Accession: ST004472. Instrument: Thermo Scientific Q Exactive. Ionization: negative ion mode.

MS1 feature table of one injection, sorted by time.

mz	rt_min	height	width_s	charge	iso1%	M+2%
116.928	10.07	4.1e5	17	-	-	-
285.156	10.07	3.7e5	14	-	-	-
155.874	10.07	3.2e5	52	-	-	-
294.179	10.07	2.9e5	21	-	-	-
221.018	10.07	2.5e5	12	-	-	-
223.798	10.07	2.1e5	21	-	-	-
414.245	10.07	2.1e5	8	-	-	-
269.121	10.07	2.1e5	14	-	-	-
306.049	10.07	1.9e5	17	-	-	-
119.035	10.07	1.9e5	53	-	-	-
227.075	10.07	1.9e5	10	-	-	-
225.795	10.07	1.8e5	17	-	-	-
87.009	10.07	1.6e5	272	-	-	-
157.872	10.07	1.2e5	46	-	-	-
221.154	10.07	1.1e5	18	-	-	-
214.069	10.07	1.1e5	15	-	-	-
123.857	10.07	1.0e5	17	-	-	-
355.093	10.07	1.0e5	19	-	-	-
382.117	10.07	9.8e4	11	-	-	-
365.166	10.07	9.4e4	14	-	-	-
446.065	10.07	7.7e4	19	-	-	-
158.082	10.07	7.7e4	11	-	-	-
84.009	10.07	5.9e4	28	-	-	-
252.108	10.07	5.6e4	10	-	-	-
168.066	10.09	3.6e5	36	-	-	-
167.836	10.09	2.9e5	12	-	-	-
170.079	10.09	2.7e5	14	-	-	-
188.045	10.09	2.6e5	15	-	-	-
236.105	10.09	1.8e5	19	-	-	-
227.985	10.09	1.5e5	12	-	-	-
222.021	10.09	1.5e5	17	-	-	-
377.122	10.09	1.5e5	10	-	-	-
338.164	10.09	1.4e5	17	1	15	-
226.801	10.09	1.3e5	36	-	-	-
121.014	10.09	1.3e5	50	-	-	-
251.111	10.09	1.0e5	6	-	-	-
335.105	10.09	8.3e4	8	-	-	-
229.983	10.09	7.9e4	10	-	-	-
136.051	10.09	7.2e4	41	-	-	-
122.024	10.09	7.1e4	12	-	-	-
470.215	10.09	6.6e4	7	-	-	-
111.008	10.09	6.4e4	7	-	-	-
346.035	10.09	6.2e4	8	-	-	-
174.954	10.09	6.1e4	39	-	-	-
190.108	10.09	5.8e4	7	-	-	-
248.973	10.09	5.7e4	31	-	-	-
124.004	10.09	5.7e4	24	-	-	-
128.036	10.09	4.7e4	8	-	-	-
169.833	10.11	2.9e5	12	-	-	-
148.906	10.11	2.4e5	27	-	-	-
146.045	10.11	2.1e5	8	-	-	-
264.032	10.11	1.3e5	17	-	-	-
399.142	10.11	1.1e5	17	-	-	-
171.832	10.11	9.7e4	11	-	-	-
314.155	10.11	9.3e4	15	-	-	-
137.035	10.11	9.0e4	32	-	-	-
190.043	10.11	9.0e4	12	-	-	-
273.102	10.11	7.6e4	10	-	-	-
299.137	10.11	7.6e4	14	-	-	-
170.082	10.11	6.9e4	6	-	-	-
125.945	10.11	6.6e4	10	-	-	-
145.050	10.11	5.8e4	29	-	-	-
220.146	10.11	5.2e4	8	-	-	-
77.015	10.13	2.0e5	17	-	-	-
308.044	10.13	9.7e4	14	-	-	-
138.860	10.13	9.6e4	60	-	-	-
517.138	10.13	8.6e4	14	-	-	-
252.082	10.13	8.4e4	19	-	-	-
161.035	10.13	8.3e4	42	-	-	-
131.994	10.13	6.8e4	11	-	-	-
102.019	10.13	6.6e4	8	-	-	-
171.957	10.13	5.9e4	22	-	-	-
131.132	10.13	5.3e4	12	-	-	-
292.069	10.13	4.9e4	12	-	-	-
121.072	10.13	4.8e4	45	-	-	-
379.118	10.13	4.6e4	11	-	-	-
211.134	10.13	4.5e4	31	-	-	-
192.104	10.13	4.0e4	15	-	-	-
130.071	10.16	3.4e5	15	-	-	-
204.055	10.16	3.3e5	19	-	-	-
130.104	10.16	3.2e5	8	-	-	-
221.800	10.16	2.8e5	17	-	-	-
224.803	10.16	2.1e5	139	-	-	-
251.115	10.16	1.3e5	17	-	-	-
328.069	10.16	1.3e5	24	-	-	-
216.830	10.16	1.2e5	21	-	-	-
265.074	10.16	1.1e5	14	-	-	-
217.104	10.16	1.0e5	15	-	-	-
130.115	10.16	9.5e4	18	-	-	-
130.107	10.16	7.3e4	13	-	-	-
248.054	10.16	5.9e4	11	-	-	-
232.951	10.16	4.8e4	7	-	-	-
76.012	10.16	4.7e4	65	-	-	-
214.833	10.18	4.1e5	25	-	-	-
76.970	10.18	2.3e5	32	-	-	-
130.051	10.18	1.0e5	12	-	-	-
130.118	10.18	6.6e4	12	-	-	-
312.037	10.18	5.8e4	10	-	-	-
352.212	10.18	5.5e4	18	-	-	-
309.170	10.18	4.5e4	22	-	-	-
218.828	10.18	4.3e4	11	-	-	-
193.108	10.18	4.1e4	14	-	-	-
175.984	10.20	4.1e5	42	-	-	-
92.928	10.20	3.0e5	14	-	-	-
149.944	10.20	2.7e5	185	-	-	-
74.024	10.20	1.1e5	8	-	-	-
123.858	10.20	1.1e5	21	-	-	-
156.912	10.20	6.0e4	57	-	-	-
101.981	10.20	4.3e4	41	-	-	-
148.906	10.23	2.2e5	28	-	-	-
131.138	10.23	2.2e5	8	-	-	-
122.024	10.23	5.6e4	10	-	-	-
128.072	10.25	3.2e5	46	1	10	-
90.971	10.25	2.2e5	80	-	-	-
108.937	10.25	8.1e4	30	-	-	-
203.868	10.25	7.6e4	34	-	-	-
430.088	10.25	4.2e4	8	-	-	-
286.078	10.27	8.8e4	7	-	-	-
159.023	10.27	4.4e4	24	-	-	-
199.055	10.30	3.6e5	27	-	-	-
148.100	10.30	2.5e5	13	-	-	-
301.120	10.30	7.0e4	14	-	-	-
105.046	10.30	4.2e4	76	-	-	-
377.106	10.30	4.2e4	11	-	-	-
244.031	10.32	1.2e5	17	-	-	-
131.994	10.32	8.6e4	18	-	-	-
149.040	10.32	8.3e4	19	-	-	-
131.071	10.32	6.7e4	53	-	-	-
205.867	10.34	7.2e4	38	-	-	-
122.024	10.34	5.0e4	14	-	-	-
149.043	10.37	1.7e5	21	-	-	-
100.040	10.37	1.5e5	20	-	-	-
140.963	10.39	9.7e4	18	-	-	-
306.033	10.41	3.6e5	16	1	8	-
290.055	10.41	1.5e5	34	-	-	-
188.036	10.41	9.0e4	30	-	-	-
319.076	10.41	7.9e4	24	-	-	-
239.978	10.41	5.8e4	34	-	-	-
388.036	10.41	5.3e4	40	-	-	-
353.052	10.41	5.2e4	21	-	-	-
232.026	10.41	4.4e4	27	-	-	-
148.101	10.44	2.3e5	11	-	-	-
264.022	10.44	1.8e5	34	-	-	-
217.106	10.44	8.4e4	11	-	-	-
144.030	10.44	5.2e4	28	-	-	-
136.051	10.44	4.2e4	46	-	-	-
222.011	10.46	1.9e5	30	-	-	-
123.946	10.46	6.5e4	11	-	-	-
123.988	10.49	6.9e4	71	-	-	-
250.981	10.53	5.0e4	14	-	-	-
207.999	10.53	5.0e4	39	-	-	-
270.039	10.53	4.8e4	32	-	-	-
332.144	10.56	3.1e5	24	1	10	-
233.021	10.56	1.5e5	27	-	-	-
204.970	10.56	4.2e4	50	-	-	-
181.009	10.58	1.0e5	54	-	-	-
135.894	10.58	7.6e4	35	-	-	-
346.025	10.58	6.8e4	42	-	-	-
206.002	10.61	1.6e5	37	-	-	-
136.891	10.68	2.1e5	35	-	-	-
217.104	10.80	1.2e5	16	-	-	-
216.900	10.85	1.3e5	23	-	-	-
140.963	10.85	1.1e5	29	-	-	-
143.991	10.90	1.0e5	63	-	-	-
240.964	10.90	7.2e4	55	-	-	-
381.009	10.92	5.0e4	20	-	-	-
177.967	10.92	4.6e4	49	-	-	-
159.015	10.92	4.5e4	60	-	-	-
338.998	10.92	4.3e4	22	-	-	-
322.967	10.92	4.1e4	25	-	-	-
256.995	10.94	2.3e5	23	-	-	-
192.958	10.94	2.0e5	112	-	-	-
252.970	10.94	4.3e4	48	-	-	-
219.977	10.97	5.4e4	46	-	-	-
193.910	10.97	4.7e4	76	-	-	-
140.963	10.99	1.1e5	10	-	-	-
223.020	10.99	7.6e4	70	-	-	-
130.134	11.04	6.9e4	53	-	-	-
127.001	11.07	8.3e4	49	-	-	-
122.024	11.07	5.3e4	58	-	-	-
180.144	11.09	3.7e5	9	-	-	-
284.051	11.09	6.9e4	41	-	-	-
125.945	11.09	4.6e4	19	-	-	-
148.970	11.09	4.5e4	22	-	-	-
278.034	11.11	2.3e5	24	1	12	-
238.025	11.11	2.1e5	17	1	8	31
322.078	11.11	1.8e5	23	-	-	-
405.104	11.11	7.9e4	14	-	-	-
130.040	11.11	6.9e4	54	-	-	-
216.043	11.11	5.9e4	13	-	-	-
443.130	11.11	4.7e4	16	-	-	-
435.063	11.11	4.6e4	14	-	-	-
399.096	11.11	4.4e4	13	-	-	-
119.050	11.14	3.3e5	19	1	10	-
265.044	11.14	3.1e5	13	1	9	-
93.034	11.14	2.3e5	30	-	-	-
181.063	11.14	1.4e5	19	-	-	-
140.963	11.14	1.2e5	7	-	-	-
361.140	11.16	1.7e5	11	1	15	-
459.108	11.16	1.6e5	13	1	22	-
141.069	11.16	1.1e5	13	-	-	-
580.160	11.16	8.9e4	10	1	31	-
360.037	11.16	8.1e4	27	-	-	-
124.984	11.16	5.5e4	72	-	-	-
481.090	11.16	5.3e4	19	-	-	-
181.147	11.16	4.4e4	21	-	-	-
236.024	11.19	1.3e5	29	-	-	-
420.058	11.19	1.3e5	26	-	-	-
276.054	11.19	1.2e5	20	-	-	-
399.087	11.19	7.9e4	13	-	-	-
541.110	11.19	5.8e4	16	-	-	-
278.043	11.19	5.7e4	19	-	-	-
94.972	11.19	5.4e4	144	-	-	-
200.934	11.19	5.3e4	43	-	-	-
356.028	11.19	4.8e4	11	-	-	-
314.011	11.19	4.6e4	24	-	-	-
204.026	11.19	4.4e4	43	-	-	-
162.019	11.19	4.3e4	52	-	-	-
344.072	11.21	5.9e4	31	-	-	-
180.143	11.23	3.3e5	11	1	10	-
217.105	11.23	2.1e5	17	-	-	-
236.971	11.26	5.4e4	49	-	-	-
180.923	11.26	5.3e4	30	-	-	-
156.912	11.26	4.0e4	35	-	-	-
213.015	11.28	4.3e4	24	-	-	-
202.987	11.31	9.6e4	42	-	-	-
359.014	11.33	1.8e5	21	1	16	15
180.142	11.33	1.8e5	16	-	-	-
234.975	11.33	1.5e5	49	-	-	-
332.981	11.33	8.4e4	16	-	-	-
496.044	11.33	6.9e4	21	-	-	-
115.003	11.33	6.6e4	18	-	-	-
220.995	11.35	3.8e5	43	1	7	-
299.006	11.35	3.6e5	40	1	8	-
374.992	11.35	3.6e5	17	1	11	-
236.992	11.35	1.4e5	49	-	-	-
283.028	11.35	1.1e5	45	-	-	-
314.945	11.35	7.9e4	35	-	-	-
456.995	11.35	5.4e4	14	-	-	-
158.939	11.38	1.6e5	24	-	-	-
183.004	11.38	8.5e4	50	-	-	-
166.014	11.38	8.4e4	20	-	-	-
116.110	11.38	6.1e4	8	-	-	-
130.135	11.40	5.5e4	7	-	-	-
356.064	11.40	4.5e4	34	-	-	-
132.982	11.42	4.3e5	14	-	-	-
210.999	11.42	2.1e5	37	-	-	-
88.004	11.42	1.1e5	20	-	-	-
215.128	11.42	5.7e4	8	-	-	-
178.985	11.42	4.3e4	42	-	-	-
254.170	11.45	3.6e5	7	-	-	-
90.971	11.45	2.8e5	8	-	-	-
126.019	11.45	1.9e5	10	-	-	-
146.046	11.45	1.8e5	8	-	-	-
360.152	11.45	9.8e4	10	-	-	-
156.121	11.45	8.7e4	7	-	-	-
223.024	11.45	7.6e4	7	-	-	-
380.163	11.45	7.2e4	6	-	-	-
237.091	11.45	5.9e4	6	-	-	-
141.030	11.45	5.6e4	10	-	-	-
181.014	11.45	5.4e4	6	-	-	-
152.071	11.45	5.3e4	7	-	-	-
501.215	11.45	5.1e4	6	-	-	-
125.035	11.45	5.1e4	40	-	-	-
211.108	11.45	4.3e4	6	-	-	-
259.057	11.47	3.9e5	8	-	-	-
334.137	11.47	1.7e5	8	-	-	-
108.021	11.47	1.3e5	8	-	-	-
123.858	11.47	1.2e5	11	-	-	-
281.039	11.47	1.1e5	8	-	-	-
108.029	11.47	1.1e5	10	-	-	-
134.061	11.47	1.1e5	11	-	-	-
148.040	11.47	9.8e4	20	-	-	-
132.030	11.47	9.0e4	6	-	-	-
263.016	11.47	8.9e4	7	-	-	-
201.113	11.47	8.5e4	8	-	-	-
86.024	11.47	8.0e4	36	-	-	-
182.057	11.47	7.1e4	6	-	-	-
109.029	11.47	6.5e4	7	-	-	-
200.968	11.47	6.2e4	6	-	-	-
144.066	11.47	6.0e4	14	-	-	-
432.083	11.47	6.0e4	8	-	-	-
112.104	11.47	5.7e4	10	-	-	-
130.051	11.47	5.4e4	8	-	-	-
82.029	11.47	5.3e4	17	-	-	-
221.066	11.47	4.9e4	6	-	-	-
199.097	11.47	4.5e4	8	-	-	-
172.025	11.47	4.4e4	6	-	-	-
136.007	11.47	4.4e4	6	-	-	-
420.104	11.49	3.3e5	8	1	18	-
190.039	11.49	2.0e5	17	-	-	-
221.951	11.49	1.7e5	8	-	-	-
232.038	11.49	1.4e5	7	-	-	-
292.033	11.49	1.1e5	14	-	-	-
94.030	11.49	8.9e4	18	-	-	-
183.974	11.49	7.2e4	7	-	-	-
122.024	11.49	6.8e4	11	-	-	-
327.181	11.49	6.3e4	17	-	-	-
112.937	11.49	5.9e4	6	-	-	-
395.082	11.49	4.4e4	7	-	-	-
132.045	11.49	4.2e4	21	-	-	-
232.050	11.52	3.2e5	17	-	-	-
258.083	11.52	2.6e5	18	1	14	20
202.048	11.52	2.6e5	14	-	-	-
215.837	11.52	2.3e5	41	-	-	-
281.107	11.52	2.2e5	10	-	-	-
221.800	11.52	2.1e5	14	-	-	-
393.086	11.52	1.9e5	7	-	-	-
216.830	11.52	1.6e5	11	-	-	-
103.003	11.52	1.5e5	17	-	-	-
199.170	11.52	1.5e5	221	-	-	-
222.015	11.52	1.5e5	34	-	-	-
313.119	11.52	1.2e5	11	-	-	-
289.108	11.52	1.2e5	10	-	-	-
100.933	11.52	1.2e5	11	-	-	-
132.900	11.52	1.1e5	30	-	-	-
238.067	11.52	8.9e4	16	-	-	-
398.123	11.52	8.7e4	13	-	-	-
315.141	11.52	7.9e4	8	-	-	-
236.096	11.52	7.8e4	16	-	-	-
379.091	11.52	7.2e4	10	-	-	-
354.085	11.52	6.9e4	8	-	-	-
214.048	11.52	6.5e4	16	-	-	-
159.066	11.52	6.4e4	17	-	-	-
210.015	11.52	6.3e4	28	-	-	-
172.007	11.52	5.8e4	13	-	-	-
136.893	11.52	5.8e4	24	-	-	-
560.164	11.52	5.8e4	6	-	-	-
225.051	11.52	5.8e4	14	-	-	-
80.916	11.52	5.4e4	43	-	-	-
207.865	11.52	5.3e4	6	-	-	-
118.927	11.52	5.1e4	29	-	-	-
275.064	11.52	4.8e4	16	-	-	-
218.828	11.52	4.3e4	8	-	-	-
183.060	11.52	4.3e4	16	-	-	-
255.132	11.54	4.2e5	10	-	-	-
117.115	11.54	2.6e5	10	-	-	-
379.112	11.54	2.2e5	7	-	-	-
156.064	11.54	2.0e5	16	-	-	-
233.150	11.54	1.9e5	8	-	-	-
223.798	11.54	1.9e5	14	-	-	-
99.926	11.54	1.6e5	24	-	-	-
254.106	11.54	1.6e5	11	-	-	-
205.004	11.54	1.5e5	10	-	-	-
236.105	11.54	1.5e5	16	-	-	-
225.795	11.54	1.2e5	11	-	-	-
217.835	11.54	1.2e5	36	-	-	-
215.996	11.54	1.2e5	14	-	-	-
331.118	11.54	1.2e5	11	-	-	-
319.127	11.54	9.3e4	10	-	-	-
221.154	11.54	9.2e4	20	-	-	-
349.091	11.54	8.5e4	10	-	-	-
318.112	11.54	7.0e4	6	-	-	-
534.151	11.54	6.7e4	11	-	-	-
415.067	11.54	6.7e4	8	-	-	-
157.050	11.54	5.5e4	41	-	-	-
155.082	11.54	5.3e4	11	-	-	-
220.971	11.54	5.2e4	13	-	-	-
329.152	11.54	5.1e4	16	-	-	-
397.101	11.54	5.0e4	6	-	-	-
236.063	11.54	4.9e4	21	-	-	-
251.097	11.54	4.6e4	14	-	-	-
379.136	11.54	4.3e4	10	-	-	-
294.029	11.54	4.2e4	16	-	-	-
118.975	11.54	4.0e4	16	-	-	-
171.041	11.54	4.0e4	7	-	-	-
135.045	11.56	2.1e5	72	-	-	-
103.956	11.56	1.6e5	51	-	-	-
203.868	11.56	1.5e5	13	-	-	-
117.035	11.56	1.5e5	8	-	-	-
95.980	11.56	1.3e5	26	-	-	-
123.946	11.56	1.0e5	17	-	-	-
157.098	11.56	9.3e4	16	-	-	-
315.113	11.56	9.2e4	8	-	-	-
114.056	11.56	9.1e4	23	-	-	-
94.925	11.56	8.9e4	14	-	-	-
192.061	11.56	7.7e4	7	-	-	-
96.977	11.56	6.9e4	30	-	-	-
170.082	11.56	6.2e4	20	-	-	-
207.002	11.56	6.2e4	11	-	-	-
371.111	11.56	5.4e4	14	-	-	-
215.032	11.56	5.4e4	13	-	-	-
176.983	11.56	5.0e4	8	-	-	-
176.027	11.56	4.6e4	14	-	-	-
180.041	11.56	4.6e4	24	-	-	-
121.072	11.56	4.2e4	62	-	-	-
76.970	11.59	2.3e5	29	-	-	-
135.894	11.59	2.0e5	26	-	-	-
174.030	11.59	1.7e5	17	-	-	-
205.867	11.59	1.4e5	14	-	-	-
200.054	11.59	9.0e4	11	-	-	-
92.928	11.59	8.7e4	14	-	-	-
356.171	11.59	8.4e4	20	-	-	-
173.004	11.59	7.4e4	17	-	-	-
164.035	11.59	7.3e4	26	-	-	-
139.043	11.59	5.7e4	14	-	-	-
425.123	11.59	5.1e4	11	-	-	-
309.170	11.59	4.8e4	17	-	-	-
127.040	11.59	4.4e4	117	-	-	-
116.086	11.61	1.4e5	10	-	-	-
